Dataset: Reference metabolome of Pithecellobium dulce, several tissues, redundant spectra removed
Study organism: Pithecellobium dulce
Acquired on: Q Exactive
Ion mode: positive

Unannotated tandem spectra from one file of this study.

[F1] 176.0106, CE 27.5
strong (>30%): 132.0210
medium (5-30%): 176.0108

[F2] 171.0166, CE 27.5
strong (>30%): 57.0343 71.0498 75.0203 81.0341 86.0367 94.0348 100.0248 100.0527 109.0285 112.8961 119.0190 130.0450 131.0193 139.0511 141.0271 142.0359 171.0168

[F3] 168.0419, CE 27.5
strong (>30%): 95.0607 150.0542
medium (5-30%): 104.0006 131.0069

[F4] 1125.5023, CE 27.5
strong (>30%): 583.2177 643.2374
medium (5-30%): 425.1623 439.1345 441.1920 453.1514 467.1710 468.1772 469.1873 481.1467 495.1633 496.1693 555.2230 584.2201 642.2313 644.2402
weak (<5%): 426.1680 615.2437

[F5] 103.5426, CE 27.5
strong (>30%): 71.0297 80.0349 100.0247
medium (5-30%): 60.9584 81.0149 81.0336 82.0143 89.0401 101.0254 102.0223
weak (<5%): 58.9616 90.0200 92.0347 101.0087
